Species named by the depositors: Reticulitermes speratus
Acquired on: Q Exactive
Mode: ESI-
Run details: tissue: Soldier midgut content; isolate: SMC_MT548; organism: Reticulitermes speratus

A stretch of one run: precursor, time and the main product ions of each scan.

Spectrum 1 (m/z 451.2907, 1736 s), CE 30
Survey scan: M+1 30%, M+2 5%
405.2861:64 375.7419:53 289.8487:51 174.9541:98 158.9769:100 146.9370:51 103.9183:86 94.9788:44 71.0778:38 65.9051:46 64.9989:34

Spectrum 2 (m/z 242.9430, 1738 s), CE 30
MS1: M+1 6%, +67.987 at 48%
196.9687:2 196.8934:5 189.0073:24 174.9548:100 158.9767:8 152.9031:13 146.9596:89 134.1209:3 130.9821:8 122.8459:3 118.9639:6 117.9139:2 100.0635:2 78.9575:7 59.9324:2

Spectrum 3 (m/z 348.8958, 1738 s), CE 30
5480.7393:100 5089.5947:74 3931.1116:76 2874.4546:91 1736.4724:70 1334.2773:60 948.0148:54 667.1381:58 621.4833:46 595.2106:47 402.8522:45

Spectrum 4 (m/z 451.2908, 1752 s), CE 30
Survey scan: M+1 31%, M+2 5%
174.9548:100 174.0013:44 159.9795:41 158.9773:74 146.9367:91 94.0005:40 60.0256:38

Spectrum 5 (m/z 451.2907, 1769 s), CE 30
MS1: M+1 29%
326.7934:54 174.9545:78 158.9771:100 116.8874:53

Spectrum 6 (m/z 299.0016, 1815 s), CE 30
271.0058:57 252.9955:100 240.7735:10 231.9312:22 225.0012:47 210.9502:10 209.0047:45 197.0052:18 194.8234:13 187.9411:43 183.9118:55 181.8961:24 181.0106:29 165.0146:12 136.9081:18 116.9270:10 103.9184:10 99.9239:15

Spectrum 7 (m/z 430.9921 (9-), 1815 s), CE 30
2737.8042:100 2317.9077:88 1518.1309:93 916.0232:76 749.8810:67 657.8779:65 483.9552:69 352.5423:57 294.8664:87

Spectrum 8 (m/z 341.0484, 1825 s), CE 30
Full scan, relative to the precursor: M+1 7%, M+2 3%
314.0534:10 313.0530:100 295.0427:80 268.8502:14 267.0476:54 251.0531:49 239.0528:23 225.0010:9 224.8594:25 223.0576:38 210.9481:11 207.0629:14 150.9603:9 146.9370:25 145.9410:20 136.9082:22 102.9469:14 91.0383:8

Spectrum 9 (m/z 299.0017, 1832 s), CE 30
271.0062:76 252.9956:100 231.9315:19 225.0008:50 210.9482:15 209.0058:62 197.0065:12 194.8230:15 187.9410:48 184.9196:11 183.9121:46 181.8959:24 181.0109:34 144.9218:12 143.9506:12 136.9084:16 115.9191:23 99.9239:21

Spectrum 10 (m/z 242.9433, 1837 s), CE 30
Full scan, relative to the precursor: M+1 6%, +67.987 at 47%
189.0069:22 174.9548:91 158.9771:10 152.9029:10 146.9596:100 130.9822:10 118.9647:7 115.9192:4 78.9575:5 56.9654:3 51.9305:2 50.0719:2

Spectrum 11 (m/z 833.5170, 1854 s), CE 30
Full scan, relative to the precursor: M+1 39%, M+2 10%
833.5125:57 759.2936:24 753.5463:25 297.0364:32 288.2485:24 281.2469:26 280.2336:25 279.2318:94 255.2320:100 241.0115:81 238.1145:21 219.7895:22 152.9938:40 146.9378:32 111.8713:18 109.8726:18 85.1163:18 78.9572:18

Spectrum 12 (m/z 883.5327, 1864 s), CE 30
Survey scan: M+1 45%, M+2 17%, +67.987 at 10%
883.5314:100 579.2892:9 451.2282:6 303.2317:60 302.1058:6 297.0365:7 282.2504:13 281.2480:99 259.0189:6 251.9664:6 241.0109:59 223.0003:14 152.9940:21 78.9575:24

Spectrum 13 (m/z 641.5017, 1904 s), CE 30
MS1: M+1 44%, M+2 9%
641.5020:47 588.8264:5 471.4337:5 124.0154:100 78.9574:6

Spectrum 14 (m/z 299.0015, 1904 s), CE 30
271.0058:79 270.8403:18 266.2846:12 252.9955:100 225.0006:51 210.9490:17 209.0058:61 187.9404:65 183.9120:89 181.8963:42 181.0107:30 165.0157:14 144.9218:19 136.9083:33 134.0489:12 115.9192:23 99.9243:18 77.9643:12

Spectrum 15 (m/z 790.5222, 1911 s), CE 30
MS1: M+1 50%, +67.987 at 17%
713.5829:23 640.8052:21 617.3957:21 351.0935:22 281.2478:74 187.0962:100 171.1014:72 146.9376:27 141.9566:18 140.0100:21 125.0955:61 78.9570:23 67.0364:16

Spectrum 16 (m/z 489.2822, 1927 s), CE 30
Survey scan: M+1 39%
489.2811:100 446.3010:6 445.2924:30 401.3015:20 358.3144:5 357.3134:20 191.9295:4 190.9269:31 174.9545:12 146.9369:82 144.9413:5 102.9472:28 96.9702:4 78.0803:4 58.0627:4

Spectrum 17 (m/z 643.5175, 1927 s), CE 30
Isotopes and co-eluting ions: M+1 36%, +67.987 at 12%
643.5106:40 213.2565:9 150.8263:9 128.9410:8 124.0153:100 122.8666:9 102.9476:8

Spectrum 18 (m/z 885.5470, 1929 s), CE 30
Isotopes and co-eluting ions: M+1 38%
885.5450:93 729.6708:23 682.7111:27 483.4231:22 305.2467:77 281.2477:100 241.0106:60 163.9731:19 152.9936:17 125.1001:16

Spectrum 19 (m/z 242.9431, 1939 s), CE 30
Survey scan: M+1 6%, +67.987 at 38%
237.9770:4 196.9700:3 189.0067:21 174.9547:95 170.8106:3 159.9791:3 158.9756:5 152.9030:14 146.9596:100 130.9820:10 118.9644:9 78.9576:7 61.9870:3

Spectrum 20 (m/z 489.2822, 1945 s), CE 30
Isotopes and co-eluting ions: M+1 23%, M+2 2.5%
489.2805:100 446.2921:6 445.2920:33 402.3033:6 401.3027:24 357.3112:23 291.9206:5 280.9988:5 224.7681:4 190.9276:36 174.9547:17 147.9374:5 146.9370:67 103.9183:4 102.9471:23

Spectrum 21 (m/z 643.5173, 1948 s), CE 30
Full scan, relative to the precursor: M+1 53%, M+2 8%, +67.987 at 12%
643.5148:52 363.7773:4 125.0185:4 124.0154:100 98.9460:4 78.9577:7 76.0957:3 73.8882:3 56.9422:4 54.0470:3

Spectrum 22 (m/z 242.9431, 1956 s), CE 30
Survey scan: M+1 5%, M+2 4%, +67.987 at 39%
196.9710:5 192.9312:3 189.0067:19 174.9548:100 158.9766:9 152.9029:15 146.9596:88 130.9820:9 118.9646:6 116.9343:3 115.9191:5 103.9189:3 78.9576:6 53.9420:2

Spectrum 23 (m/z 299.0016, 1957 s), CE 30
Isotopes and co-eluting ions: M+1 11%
271.0067:81 253.9580:15 252.9956:100 248.1840:13 231.9306:19 225.0003:74 209.0058:50 208.0134:14 187.9404:52 183.9118:82 181.8960:41 181.0101:32 166.9084:19 136.9078:25 99.9240:16 78.0247:11 54.9315:9

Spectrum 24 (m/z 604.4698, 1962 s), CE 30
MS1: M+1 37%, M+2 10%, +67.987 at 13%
604.4684:100 544.3671:9 392.2576:22 211.2054:45 205.8582:7 174.9552:11 140.0104:24 78.9574:26 60.0742:7

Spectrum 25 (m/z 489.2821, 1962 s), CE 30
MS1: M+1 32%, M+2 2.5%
489.2821:100 446.2941:6 445.2912:27 422.7971:3 401.3035:16 389.9961:3 370.4233:4 357.3116:20 277.9973:3 238.8196:3 238.0131:3 220.2509:3 190.9273:30 174.9550:7 147.9385:3 146.9371:51 103.9190:3 102.9471:19

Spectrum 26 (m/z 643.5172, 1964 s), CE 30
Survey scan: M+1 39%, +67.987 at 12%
643.5162:53 124.0154:100 78.9577:4

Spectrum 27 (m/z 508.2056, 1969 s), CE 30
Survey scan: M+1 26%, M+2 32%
508.2066:12 463.2061:32 463.1456:6 450.1994:29 443.7066:6 439.4223:6 420.2206:19 419.2188:100 174.9549:10 141.9118:7 134.0800:6 63.9612:4

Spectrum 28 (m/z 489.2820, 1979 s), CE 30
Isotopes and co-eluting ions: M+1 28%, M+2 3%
489.2815:100 446.2932:4 445.3563:1 445.2923:26 402.3056:4 401.3018:15 358.3153:2 357.3130:18 306.2886:1 262.7625:1 190.9273:3 174.9545:2 146.9369:11 103.9188:1 102.9471:3 88.0647:1 77.9443:1

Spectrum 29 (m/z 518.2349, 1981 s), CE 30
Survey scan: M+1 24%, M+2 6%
518.2334:31 474.2432:12 473.2366:45 460.2301:9 447.2236:5 434.2520:4 430.2500:11 429.2493:53 417.2453:6 416.2378:31 415.2323:100 397.2201:4 386.2605:11 385.2573:58 179.9540:4 174.9546:10 162.9506:11 103.9185:8

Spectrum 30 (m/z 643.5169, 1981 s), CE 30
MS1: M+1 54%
643.5188:62 483.6753:19 172.8437:11 146.9377:10 143.0473:12 124.0154:100 122.9912:10

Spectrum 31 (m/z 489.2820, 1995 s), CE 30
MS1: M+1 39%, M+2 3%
489.2814:100 446.2968:4 445.2925:27 402.3019:2 401.3006:15 392.1661:2 358.3181:2 357.3132:21 354.3925:2 322.2501:2 276.7678:2 275.8690:2 190.9271:17 174.9540:4 152.8946:2 146.9370:26 103.9187:2 102.9469:12

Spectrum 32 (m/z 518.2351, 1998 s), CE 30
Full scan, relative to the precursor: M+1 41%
518.2341:23 474.2416:9 473.2334:30 460.2292:8 430.2523:12 429.2490:65 416.2379:25 415.2322:100 386.2604:10 385.2589:53 315.1493:6 277.0902:5 229.1452:6 174.9547:12 162.9506:11 141.9258:5 103.9185:11 77.0796:4

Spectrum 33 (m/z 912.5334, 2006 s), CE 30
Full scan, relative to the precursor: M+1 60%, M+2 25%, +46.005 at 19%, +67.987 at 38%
768.5449:39 665.1834:17 506.3227:18 295.2839:16 281.2478:100 279.2329:44 274.1060:15 262.0064:15 230.1751:16 227.2173:15 146.9371:17 128.9578:66 68.0162:14 65.8957:13

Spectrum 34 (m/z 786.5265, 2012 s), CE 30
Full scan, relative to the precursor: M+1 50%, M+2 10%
739.8691:11 699.4909:25 417.2403:19 283.2620:12 282.2528:15 281.2480:100 212.7578:9 152.9942:47 78.9576:27 68.0882:8 65.0651:11 59.0526:7

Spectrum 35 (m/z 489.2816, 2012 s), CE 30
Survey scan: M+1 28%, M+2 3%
489.2810:100 445.2915:29 402.3030:6 401.2995:22 368.8858:3 358.3194:4 357.3129:19 190.9274:32 174.9545:8 146.9370:53 127.9580:3 108.8740:3 103.9189:6 102.9472:21

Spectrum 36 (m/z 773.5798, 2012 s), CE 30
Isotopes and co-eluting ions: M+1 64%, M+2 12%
714.5590:27 713.5576:100 261.8338:15 168.0419:88 78.9578:81 63.0799:12

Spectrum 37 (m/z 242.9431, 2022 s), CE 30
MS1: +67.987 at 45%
196.9680:3 196.8937:4 189.0067:20 185.9019:4 174.9548:90 167.9968:4 158.9768:8 152.9032:12 146.9596:100 130.9823:17 118.9645:7 115.9191:4 68.8782:3

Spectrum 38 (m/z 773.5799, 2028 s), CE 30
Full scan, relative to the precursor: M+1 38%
714.5618:29 713.5588:98 475.3930:12 370.3664:13 168.0417:100 146.9369:12 143.8738:10 78.9577:80

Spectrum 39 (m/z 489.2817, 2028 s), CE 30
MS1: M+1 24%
489.2809:100 446.2946:6 445.2896:29 401.3011:18 358.3116:4 357.3136:24 335.1302:4 190.9267:36 174.9554:11 146.9369:83 107.1193:5 103.9183:6 102.9469:20 56.9291:3

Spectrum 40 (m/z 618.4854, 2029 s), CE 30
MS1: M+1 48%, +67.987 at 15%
618.4887:90 445.8726:13 392.2584:17 259.7294:13 225.2214:65 190.9266:32 174.9550:36 170.0110:11 146.9369:100 140.0103:13 119.0547:10 102.9468:33 85.9417:9 78.9576:21 76.0308:9 51.0228:9

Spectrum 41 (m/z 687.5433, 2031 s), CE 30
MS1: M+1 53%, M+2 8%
687.5410:47 504.3507:13 331.8047:11 313.1640:11 124.0153:100 71.0359:9 54.9235:9

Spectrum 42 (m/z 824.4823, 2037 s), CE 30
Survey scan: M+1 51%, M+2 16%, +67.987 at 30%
741.5403:6 740.5219:23 334.3718:7 282.2511:10 281.2477:100 280.2365:10 279.2619:7 279.2316:84 231.2919:5 196.0368:7 68.0273:4

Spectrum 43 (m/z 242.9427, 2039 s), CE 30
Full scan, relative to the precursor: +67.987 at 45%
189.0071:25 181.8675:4 174.9547:100 152.9790:5 152.9030:13 146.9596:92 137.0998:4 130.9815:9 78.9576:5

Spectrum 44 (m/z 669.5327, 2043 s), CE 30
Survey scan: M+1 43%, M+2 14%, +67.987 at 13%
669.5338:41 345.1107:4 190.9274:5 189.1404:4 146.9372:4 124.0154:100 105.0338:4 70.9224:4 61.0753:4

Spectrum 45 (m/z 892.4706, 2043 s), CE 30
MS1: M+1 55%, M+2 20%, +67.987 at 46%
800.6511:19 740.5194:23 484.4640:19 462.0846:17 431.0953:17 409.7324:14 281.2482:99 279.2317:100

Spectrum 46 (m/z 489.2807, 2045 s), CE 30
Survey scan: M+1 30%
489.2811:100 445.2925:22 438.0007:5 401.3009:18 357.3122:19 190.9272:29 174.9549:10 146.9370:60 103.9186:5 102.9469:25

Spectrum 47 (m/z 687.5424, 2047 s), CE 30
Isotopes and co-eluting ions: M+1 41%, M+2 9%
687.5390:34 324.3744:7 268.7533:6 190.9271:7 136.0913:6 124.0154:100 78.9578:6 76.0940:5 73.9049:6 51.9606:6

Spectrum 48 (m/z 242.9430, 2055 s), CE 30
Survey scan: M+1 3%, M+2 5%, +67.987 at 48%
196.8924:4 189.0069:27 174.9547:100 158.9767:11 152.9031:16 146.9596:94 130.9820:15 118.9646:8 115.9191:6 80.0505:3 78.9575:7

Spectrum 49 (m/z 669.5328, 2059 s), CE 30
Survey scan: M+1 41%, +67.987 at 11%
669.5354:42 666.3812:6 625.8673:5 391.9753:4 294.1848:4 247.7245:4 238.2087:4 124.0153:100 106.8983:4 103.8780:4 93.9683:4 93.9612:4 78.9575:6

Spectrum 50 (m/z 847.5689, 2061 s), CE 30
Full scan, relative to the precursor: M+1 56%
847.5717:91 502.9417:13 405.2754:73 345.2653:11 295.8813:11 280.2361:12 279.2321:100 241.0117:30 218.8379:11 196.0935:13 146.9367:35 123.9276:11 102.9472:16 78.9576:28

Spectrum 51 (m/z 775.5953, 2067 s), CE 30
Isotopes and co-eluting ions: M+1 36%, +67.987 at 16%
735.7935:15 716.5753:31 715.5734:91 484.2244:15 363.2383:16 190.9292:13 168.0417:100 168.0287:14 167.0891:11 146.9374:19 78.9577:89 76.9809:11

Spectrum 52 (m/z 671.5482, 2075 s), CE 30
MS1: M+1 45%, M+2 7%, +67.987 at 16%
671.5479:54 631.8021:5 596.8629:5 566.4014:4 553.4852:4 542.9879:5 455.0763:5 389.7327:4 373.7350:5 282.1720:4 194.7819:4 190.9272:5 174.9548:7 124.0154:100 99.9232:4 78.9580:5 70.9180:3

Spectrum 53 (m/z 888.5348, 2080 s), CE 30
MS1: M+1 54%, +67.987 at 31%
744.5449:35 622.9532:29 407.4867:31 393.1692:34 281.2471:48 255.2321:95 144.9980:25 128.9579:100 102.9468:26 66.9850:20

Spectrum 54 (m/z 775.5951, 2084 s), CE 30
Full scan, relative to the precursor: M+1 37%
716.5773:28 715.5736:100 646.6760:11 435.0056:12 168.0415:90 95.8809:9 78.9576:68

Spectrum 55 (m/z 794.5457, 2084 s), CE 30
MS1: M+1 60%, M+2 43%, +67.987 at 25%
744.5512:28 695.5574:14 644.5380:14 643.3698:13 282.3381:12 281.2491:59 255.2316:100 209.1122:15 67.0197:10

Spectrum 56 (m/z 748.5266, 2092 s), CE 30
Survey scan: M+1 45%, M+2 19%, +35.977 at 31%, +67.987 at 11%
748.5198:17 739.8323:14 460.8841:14 446.1528:11 303.9787:17 303.2322:100 146.0194:12 129.1087:11 105.8974:11 80.0149:11 71.9370:11

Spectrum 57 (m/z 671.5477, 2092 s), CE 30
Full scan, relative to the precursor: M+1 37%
671.5475:47 556.1011:5 421.3456:4 299.3697:5 208.0582:5 146.9369:10 136.1496:5 124.0153:100 61.9123:3 50.9913:4

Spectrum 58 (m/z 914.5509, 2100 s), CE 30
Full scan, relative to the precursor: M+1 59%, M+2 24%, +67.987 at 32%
778.0298:8 771.5688:16 770.5652:27 709.4139:7 348.2943:6 282.2523:8 281.2475:100 128.9580:71

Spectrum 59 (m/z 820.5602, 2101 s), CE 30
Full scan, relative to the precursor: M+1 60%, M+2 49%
770.5669:13 548.7151:5 381.0280:4 282.2506:8 281.2478:100 236.8612:4 161.9240:4 87.9448:4

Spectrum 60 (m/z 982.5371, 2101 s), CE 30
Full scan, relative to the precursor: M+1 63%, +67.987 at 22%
620.4136:10 317.1824:12 201.7878:9 112.9840:100
